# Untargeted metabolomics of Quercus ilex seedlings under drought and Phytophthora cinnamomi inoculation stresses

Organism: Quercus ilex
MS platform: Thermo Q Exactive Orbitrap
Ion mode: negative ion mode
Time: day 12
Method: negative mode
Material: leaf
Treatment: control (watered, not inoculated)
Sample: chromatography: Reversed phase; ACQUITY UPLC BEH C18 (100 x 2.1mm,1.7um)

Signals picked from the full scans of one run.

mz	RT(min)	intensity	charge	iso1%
533.1871	6.25	4.2e6	1	25
613.1194	6.25	3.4e6	1	38
561.2169	6.25	3.3e6	1	30
485.1274	6.25	3.1e6	1	20
515.0801	6.25	2.5e6	1	26
561.0859	6.25	2.0e6	-	-
607.2003	6.25	1.7e6	-	-
857.3021	6.25	1.6e6	1	54
545.0699	6.25	1.3e6	-	-
615.2652	6.25	1.2e6	1	29
371.1343	6.25	9.6e5	-	-
661.2869	6.25	9.1e5	-	-
629.2444	6.25	8.0e5	-	-
591.2056	6.25	7.8e5	-	-
451.2189	6.25	5.6e5	-	-
523.2391	6.26	3.7e6	1	26
421.2805	6.26	2.4e6	1	24
447.1867	6.26	1.6e6	1	24
625.1196	6.26	1.2e6	1	32
571.1638	6.26	1.1e6	1	26
435.2240	6.26	1.1e6	-	-
191.0349	6.26	1.1e6	-	-
601.2495	6.26	1.1e6	-	-
489.2680	6.26	1.0e6	1	21
437.2391	6.26	6.3e5	-	-
557.2228	6.26	5.5e5	-	-
403.1607	6.27	5.1e6	1	21
605.2421	6.27	3.2e6	1	30
597.1822	6.27	3.2e6	1	35
145.0868	6.27	3.1e6	-	-
665.1698	6.27	1.7e6	-	-
503.1404	6.27	1.1e6	-	-
697.1015	6.27	8.6e5	-	-
575.1379	6.27	8.5e5	-	-
531.1849	6.27	7.0e5	-	-
651.2489	6.27	5.8e5	-	-
565.1919	6.27	5.6e5	-	-
743.2332	6.27	5.5e5	-	-
421.1291	6.27	5.4e5	-	-
519.1868	6.29	4.4e6	1	27
497.1663	6.29	4.0e6	1	24
553.2864	6.29	3.9e6	1	28
547.2004	6.29	3.9e6	1	27
463.1812	6.29	2.9e6	1	19
395.1919	6.29	2.6e6	1	18
347.1708	6.29	2.4e6	1	17
387.0907	6.29	2.1e6	1	15
635.2315	6.29	1.6e6	1	27
507.2779	6.29	1.4e6	1	19
565.2498	6.29	1.4e6	1	33
175.0246	6.29	1.1e6	-	-
211.0975	6.29	9.4e5	-	-
439.2909	6.29	8.4e5	1	32
633.1798	6.29	6.8e5	-	-
673.2299	6.29	6.5e5	-	-
657.2141	6.29	4.9e5	-	-
587.1743	6.29	4.9e5	-	-
501.1955	6.30	4.3e6	1	22
555.2070	6.30	3.2e6	1	26
511.2392	6.30	2.8e6	-	-
459.1294	6.30	1.9e6	1	28
591.0968	6.30	1.9e6	-	-
621.2738	6.30	1.4e6	-	-
645.2762	6.30	1.3e6	1	38
573.1221	6.30	1.3e6	-	-
545.0907	6.30	1.0e6	-	-
579.2274	6.30	1.0e6	-	-
775.2814	6.30	8.7e5	1	50
112.9816	6.31	2.4e6	-	-
512.2032	6.31	2.3e6	-	-
365.1813	6.31	1.9e6	1	17
429.1763	6.31	1.8e6	1	26
591.2278	6.31	1.0e6	1	28
433.1692	6.31	9.0e5	-	-
541.2497	6.31	8.8e5	1	32
575.2702	6.31	8.7e5	-	-
509.2027	6.31	8.5e5	-	-
431.1556	6.31	8.0e5	-	-
491.0832	6.31	7.5e5	-	-
517.1556	6.31	7.3e5	-	-
595.2014	6.31	5.3e5	-	-
499.1434	6.31	5.1e5	-	-
549.2169	6.31	5.1e5	-	-
563.2341	6.33	3.3e6	1	28
287.1499	6.33	2.8e6	-	-
417.0826	6.33	2.2e6	1	20
555.2235	6.33	2.0e6	1	37
501.2337	6.33	1.3e6	-	-
517.2282	6.33	9.8e5	-	-
601.2295	6.33	6.4e5	1	36
787.1724	6.34	2.5e6	1	35
557.2398	6.34	2.1e6	1	38
745.2714	6.34	1.4e6	-	-
505.1719	6.34	1.1e6	-	-
519.2073	6.34	8.7e5	1	25
449.2383	6.34	5.5e5	-	-
791.2772	6.34	5.2e5	-	-
441.1976	6.35	3.0e6	1	20
535.1816	6.35	1.5e6	1	31
521.2238	6.35	1.3e6	1	25
503.1590	6.35	1.1e6	1	32
419.1347	6.35	1.1e6	-	-
617.2229	6.35	1.1e6	1	37
509.1850	6.35	1.0e6	1	29
585.2174	6.35	9.1e5	-	-
527.2125	6.35	8.0e5	-	-
475.2184	6.35	7.4e5	-	-
131.9442	6.35	7.0e5	-	-
571.2396	6.35	6.3e5	-	-
254.9263	6.35	6.2e5	-	-
643.1300	6.35	5.7e5	-	-
483.1848	6.37	3.9e6	1	27
469.1842	6.37	3.3e6	1	22
407.1838	6.37	2.7e6	1	24
537.1976	6.37	1.9e6	1	34
547.2184	6.37	9.7e5	1	34
434.2017	6.37	7.8e5	-	-
419.1559	6.37	7.1e5	-	-
539.1555	6.38	3.3e6	1	29
112.9816	6.38	2.5e6	-	-
553.2288	6.38	2.5e6	-	-
517.1711	6.38	2.3e6	1	28
241.1080	6.38	2.2e6	-	-
232.9442	6.38	1.1e6	-	-
577.2495	6.38	1.1e6	1	27
571.2182	6.38	9.7e5	1	26
485.1651	6.38	6.5e5	-	-
685.2327	6.38	6.0e5	-	-
583.3333	6.38	5.6e5	-	-
621.2164	6.38	5.5e5	-	-
445.1140	6.38	5.2e5	-	-
659.2339	6.38	5.0e5	-	-
617.2445	6.40	4.2e6	1	33
509.1449	6.40	3.7e6	1	24
435.2234	6.40	3.3e6	1	21
671.1977	6.40	2.0e6	-	-
533.2234	6.40	1.7e6	1	27
631.2602	6.40	1.6e6	1	31
481.2298	6.40	1.3e6	1	29
805.2919	6.40	1.1e6	-	-
503.2114	6.40	1.0e6	-	-
511.1808	6.40	8.2e5	1	35
529.0596	6.40	6.1e5	-	-
487.1819	6.40	6.1e5	-	-
425.0151	6.40	6.0e5	-	-
549.2550	6.41	5.1e6	1	25
512.2032	6.41	3.6e6	1	27
451.2190	6.41	1.7e6	1	18
567.2656	6.41	1.7e6	1	29
527.2339	6.41	1.5e6	-	-
577.2860	6.41	1.2e6	1	38
599.2342	6.41	1.0e6	1	32
583.2392	6.41	1.0e6	1	29
328.0248	6.41	9.7e5	-	-
365.1463	6.41	9.7e5	-	-
661.2866	6.41	7.6e5	1	39
501.1612	6.41	6.7e5	-	-
419.1925	6.41	5.8e5	-	-
539.3428	6.41	5.0e5	-	-
655.2219	6.42	4.5e6	1	30
387.1447	6.42	4.3e6	1	21
555.2074	6.42	3.5e6	1	29
315.1448	6.42	3.0e6	1	20
551.1039	6.42	2.3e6	1	24
501.1379	6.42	2.0e6	-	-
559.2183	6.42	1.6e6	-	-
585.3489	6.42	1.4e6	1	26
639.2056	6.42	1.2e6	-	-
451.1399	6.42	1.1e6	-	-
619.0911	6.42	9.3e5	-	-
251.0899	6.42	8.7e5	-	-
605.2429	6.42	7.9e5	-	-
433.1503	6.42	6.9e5	-	-
653.3362	6.42	5.6e5	-	-
579.2275	6.42	5.4e5	-	-
449.2028	6.44	4.7e6	1	22
219.0636	6.44	3.4e6	-	-
675.2865	6.44	2.7e6	1	35
485.1275	6.44	1.9e6	-	-
547.1813	6.44	1.5e6	1	33
403.1144	6.44	1.2e6	-	-
401.0486	6.44	1.1e6	-	-
409.1995	6.44	7.8e5	-	-
371.1343	6.44	7.2e5	-	-
385.1502	6.45	1.6e6	-	-
485.3344	6.45	1.3e6	-	-
593.2443	6.45	1.0e6	1	25
553.3216	6.45	5.0e5	-	-
501.1958	6.46	3.3e6	1	23
421.2447	6.46	1.8e6	-	-
315.0145	6.46	1.1e6	-	-
601.2497	6.46	1.0e6	1	32
775.2813	6.46	9.8e5	1	36
525.2183	6.46	8.8e5	1	21
387.2019	6.46	6.8e5	-	-
585.2180	6.46	6.8e5	-	-
445.1507	6.48	3.1e6	1	26
112.9821	6.48	2.8e6	-	-
517.1917	6.48	2.6e6	1	30
447.0931	6.48	1.4e6	-	-
